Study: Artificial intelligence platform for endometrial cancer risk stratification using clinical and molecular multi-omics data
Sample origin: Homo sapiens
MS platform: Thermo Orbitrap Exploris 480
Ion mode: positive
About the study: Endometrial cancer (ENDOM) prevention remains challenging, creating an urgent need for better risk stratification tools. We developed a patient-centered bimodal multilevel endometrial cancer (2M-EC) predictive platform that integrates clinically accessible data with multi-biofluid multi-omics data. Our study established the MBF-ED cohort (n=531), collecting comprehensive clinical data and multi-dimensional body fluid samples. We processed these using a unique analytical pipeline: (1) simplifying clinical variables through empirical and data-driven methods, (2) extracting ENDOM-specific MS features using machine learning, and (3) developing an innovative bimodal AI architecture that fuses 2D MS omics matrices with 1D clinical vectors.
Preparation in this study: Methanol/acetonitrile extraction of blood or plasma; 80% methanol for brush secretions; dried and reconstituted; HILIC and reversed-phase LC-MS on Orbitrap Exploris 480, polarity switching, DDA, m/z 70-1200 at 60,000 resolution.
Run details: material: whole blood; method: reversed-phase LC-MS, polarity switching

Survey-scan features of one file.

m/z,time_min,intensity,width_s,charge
98.975,0.05,1.0e7,12,-
98.975,0.30,1.0e7,14,-
79.018,0.55,8.7e6,2,-
98.975,0.56,4.9e7,3,1
116.986,0.56,1.5e7,3,-
140.002,0.56,1.2e7,3,1
274.976,0.56,8.3e6,3,1
258.998,0.57,2.1e7,3,1
277.008,0.57,1.8e7,3,1
261.031,0.58,8.6e7,3,1
284.047,0.58,2.3e7,3,1
303.078,0.58,2.3e7,3,1
343.021,0.58,1.5e7,3,-
82.014,0.58,1.4e7,2,-
243.020,0.58,1.3e7,3,1
345.018,0.58,7.6e6,3,1
325.010,0.58,7.5e6,3,1
344.022,0.58,7.1e6,3,-
303.052,0.58,6.9e6,3,1
325.023,0.59,2.8e7,3,1
125.025,0.59,7.9e6,5,-
307.012,0.59,7.8e6,3,1
142.035,0.60,1.7e8,5,1
119.019,0.60,8.8e7,5,1
161.066,0.60,8.4e7,5,-
101.008,0.60,6.7e7,5,1
124.024,0.60,6.0e7,5,1
161.030,0.60,5.1e7,5,-
179.040,0.60,2.5e7,5,1
143.036,0.60,2.3e7,4,1
160.046,0.60,1.7e7,5,1
184.082,0.60,1.6e7,5,-
179.076,0.60,1.5e7,5,1
163.063,0.60,1.4e7,4,1
184.046,0.60,1.4e7,5,1
389.015,0.60,1.3e7,3,1
471.018,0.60,1.3e7,3,1
203.076,0.60,1.2e7,5,1
120.020,0.60,1.0e7,5,1
143.055,0.60,9.7e6,5,1
143.019,0.60,9.7e6,5,1
162.066,0.60,9.5e6,5,1
102.009,0.60,9.1e6,5,-
137.029,0.60,9.1e6,5,1
347.005,0.60,8.5e6,3,-
221.087,0.60,8.2e6,5,1
165.051,0.60,7.4e6,4,-
163.027,0.60,7.0e6,5,-
71.029,0.61,6.9e7,4,-
329.007,0.61,4.6e7,3,1
247.004,0.61,4.5e7,3,1
493.013,0.61,3.9e7,3,1
82.537,0.61,3.3e7,3,-
82.014,0.61,2.9e7,5,1
344.981,0.61,2.3e7,3,1
100.024,0.61,2.2e7,4,1
575.016,0.61,1.9e7,3,-
411.010,0.61,1.7e7,3,-
278.952,0.61,1.2e7,3,-
426.984,0.61,9.9e6,3,-
71.530,0.61,9.6e6,3,-
429.008,0.61,8.3e6,3,-
511.011,0.61,8.1e6,2,-
268.999,0.63,1.1e8,3,1
104.992,0.63,5.7e7,3,-
186.995,0.63,5.2e7,3,-
515.008,0.63,4.9e7,2,-
284.973,0.63,3.4e7,3,-
433.004,0.63,3.3e7,2,-
508.987,0.63,2.9e7,3,-
530.982,0.63,2.4e7,2,-
202.969,0.63,1.7e7,3,-
351.001,0.63,8.5e6,2,-
403.007,0.65,3.8e7,3,1
337.049,0.65,2.5e7,3,-
337.062,0.65,2.4e7,3,-
761.043,0.65,2.1e7,3,-
130.086,0.65,1.6e7,3,-
147.113,0.65,1.4e7,3,-
783.026,0.65,1.2e7,3,-
418.981,0.65,1.1e7,3,1
84.081,0.65,1.0e7,3,-
116.071,0.65,9.5e6,3,-
568.029,0.65,9.2e6,4,-
393.083,0.65,7.3e6,14,1
315.080,0.66,6.0e8,2,-
359.044,0.66,1.7e8,3,1
381.026,0.66,9.3e7,3,1
375.018,0.66,8.2e7,3,1
397.001,0.66,2.9e7,3,1
755.034,0.66,2.8e7,3,-
390.992,0.66,1.5e7,3,-
777.015,0.66,1.4e7,3,-
771.006,0.66,1.1e7,3,-
798.999,0.66,7.6e6,3,-
438.985,0.67,2.1e7,2,-
396.990,0.67,1.5e7,3,-
164.930,0.68,8.7e6,5,-
80.948,0.69,4.9e7,3,-
96.922,0.69,4.1e7,3,-
114.893,0.69,1.9e7,4,-
82.945,0.69,1.9e7,4,-
98.919,0.69,1.3e7,4,-
220.910,0.69,1.2e7,3,-
236.884,0.70,9.2e6,4,-
280.092,0.70,7.6e6,4,-
222.907,0.70,7.2e6,3,-
246.951,0.70,7.1e6,3,-
296.066,0.70,7.0e6,4,-
156.042,0.71,3.9e7,6,1
244.954,0.71,2.2e7,3,-
184.095,0.71,1.9e7,5,1
104.992,0.71,1.7e7,3,-
219.027,0.71,1.7e7,9,1
260.928,0.71,1.4e7,3,-
268.999,0.71,1.2e7,3,-
186.995,0.71,1.0e7,3,-
200.068,0.71,9.9e6,4,1
105.110,0.71,7.2e6,5,-
203.053,0.73,1.2e8,9,1
135.003,0.73,7.2e7,3,-
140.068,0.73,4.0e7,7,1
299.009,0.73,2.3e7,3,1
274.965,0.73,1.2e7,4,-
191.040,0.73,1.1e7,7,1
290.939,0.73,9.7e6,4,-
314.983,0.73,7.9e6,3,-
160.035,0.74,8.7e6,3,1
344.994,0.74,8.3e6,4,1
150.977,0.75,2.3e7,9,1
329.020,0.75,1.9e7,4,1
166.084,0.76,1.0e7,3,1
166.951,0.76,9.5e6,7,-
182.058,0.76,7.7e6,3,-
135.003,0.77,8.7e7,5,-
114.066,0.77,4.8e7,3,1
136.048,0.77,4.7e7,3,1
187.058,0.77,2.3e7,5,1
152.022,0.77,1.2e7,3,-
304.975,0.77,9.7e6,7,1
160.133,0.78,7.4e6,3,-
162.050,0.79,2.2e7,3,-
204.123,0.80,1.7e8,3,1
118.086,0.80,1.7e7,5,1
72.081,0.81,2.9e7,2,1
359.030,0.81,2.0e7,6,1
72.081,0.82,2.7e7,5,1
86.097,0.83,1.4e8,2,1
132.102,0.83,8.7e7,3,1
159.028,0.83,5.9e7,3,1
176.066,0.83,3.3e7,4,1
175.002,0.83,2.7e7,3,-
218.139,0.83,1.5e7,3,1
182.081,0.83,1.4e7,2,-
229.155,0.83,1.2e7,3,-
137.046,0.83,1.2e7,3,-
204.063,0.83,1.1e7,3,-
226.045,0.83,1.1e7,3,-
130.086,0.83,8.7e6,3,-
165.055,0.83,8.6e6,2,-
150.058,0.83,7.7e6,3,-
267.059,0.83,7.0e6,3,-
162.113,0.85,3.4e7,7,1
315.080,0.85,3.2e7,3,1
337.062,0.85,2.9e7,3,1
353.037,0.85,7.4e6,4,-
359.044,0.86,3.3e7,7,1
381.026,0.86,2.0e7,13,1
375.018,0.86,1.2e7,11,1
403.008,0.86,1.1e7,29,1
397.000,0.86,9.1e6,15,1
149.019,0.87,2.4e7,3,-
329.020,0.90,9.1e6,8,1
104.992,0.92,1.2e7,6,-
299.009,0.96,1.7e7,18,1
314.983,1.01,8.7e6,19,-
135.003,1.03,1.2e7,3,-
104.992,1.05,1.6e7,4,-
135.003,1.09,1.1e7,13,-
433.004,1.13,1.0e7,20,1
515.007,1.13,9.2e6,18,1
530.981,1.13,8.4e6,18,1
268.999,1.14,4.9e7,21,1
284.973,1.14,2.8e7,19,1
186.995,1.14,2.6e7,22,-
202.969,1.14,1.5e7,20,-
340.072,1.14,9.9e6,17,1
448.978,1.14,8.9e6,18,1
192.040,1.18,9.3e6,15,1
176.066,1.20,3.2e7,16,1
132.102,1.20,7.6e6,10,-
356.046,1.20,7.2e6,14,-
104.992,1.21,3.1e7,12,-
86.097,1.21,1.0e7,10,1
213.000,1.22,8.4e6,9,1
98.975,1.26,7.0e6,11,-
136.940,1.28,8.8e6,20,-
344.984,1.32,7.8e6,24,-
159.028,1.32,7.2e6,11,1
71.029,1.33,1.2e7,5,-
